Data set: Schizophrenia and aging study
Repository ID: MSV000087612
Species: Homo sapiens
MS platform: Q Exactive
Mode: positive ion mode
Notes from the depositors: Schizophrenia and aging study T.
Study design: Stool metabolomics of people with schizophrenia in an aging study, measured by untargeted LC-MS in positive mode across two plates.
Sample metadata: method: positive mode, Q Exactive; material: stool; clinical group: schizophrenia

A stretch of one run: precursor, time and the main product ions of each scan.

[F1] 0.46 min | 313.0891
| m/z | rel. int. |
|---|---|
| 70.0654 | 106 |
| 84.0808 | 60 |
| 86.0962 | 58 |
| 101.0595 | 52 |
| 111.0440 | 91 |
| 116.0708 | 61 |
| 132.0807 | 52 |
| 143.0706 | 111 |
| 152.0709 | 92 |
| 202.0715 | 55 |
| 269.1123 | 79 |
| 294.1328 | 62 |
| 296.1127 | 60 |
| 313.0890 | 999 |

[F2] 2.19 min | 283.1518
| m/z | rel. int. |
|---|---|
| 70.0653 | 57 |
| 85.0649 | 47 |
| 89.0598 | 129 |
| 90.0146 | 37 |
| 99.0442 | 57 |
| 109.0647 | 48 |
| 123.0418 | 59 |
| 133.0861 | 128 |
| 140.0712 | 45 |
| 194.9104 | 39 |
| 270.0136 | 43 |
| 283.1516 | 999 |

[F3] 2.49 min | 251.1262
| m/z | rel. int. |
|---|---|
| 68.9290 | 56 |
| 68.9960 | 56 |
| 85.0283 | 73 |
| 91.8886 | 68 |
| 95.0254 | 76 |
| 97.0648 | 76 |
| 126.1285 | 58 |
| 127.0240 | 61 |
| 188.0461 | 55 |
| 201.0916 | 70 |
| 219.1025 | 103 |
| 233.1171 | 95 |
| 234.0763 | 68 |
| 251.1256 | 999 |

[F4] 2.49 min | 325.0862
| m/z | rel. int. |
|---|---|
| 52.9977 | 20 |
| 56.0155 | 19 |
| 59.0495 | 22 |
| 63.9569 | 22 |
| 70.0654 | 34 |
| 120.0807 | 42 |
| 123.0421 | 26 |
| 124.9062 | 23 |
| 181.0965 | 41 |
| 184.1079 | 36 |
| 222.2335 | 27 |
| 265.8648 | 30 |
| 297.1907 | 31 |
| 325.0849 | 999 |

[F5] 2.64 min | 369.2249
| m/z | rel. int. |
|---|---|
| 65.9753 | 35 |
| 70.0654 | 57 |
| 83.0459 | 49 |
| 84.0807 | 49 |
| 91.8880 | 130 |
| 103.1191 | 46 |
| 120.0809 | 81 |
| 124.0597 | 45 |
| 179.8250 | 43 |
| 215.0475 | 49 |
| 237.9853 | 47 |
| 285.8736 | 43 |
| 369.2247 | 999 |

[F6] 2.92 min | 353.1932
| m/z | rel. int. |
|---|---|
| 78.8987 | 45 |
| 90.9765 | 46 |
| 99.0440 | 51 |
| 103.0190 | 38 |
| 123.0803 | 55 |
| 137.0601 | 43 |
| 161.0956 | 38 |
| 301.2794 | 42 |
| 308.8988 | 52 |
| 353.1935 | 999 |

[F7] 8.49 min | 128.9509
| m/z | rel. int. |
|---|---|
| 77.9988 | 150 |
| 86.0064 | 58 |
| 87.0040 | 999 |
| 88.9525 | 42 |
| 96.0093 | 83 |
| 111.9684 | 38 |
| 113.9637 | 578 |
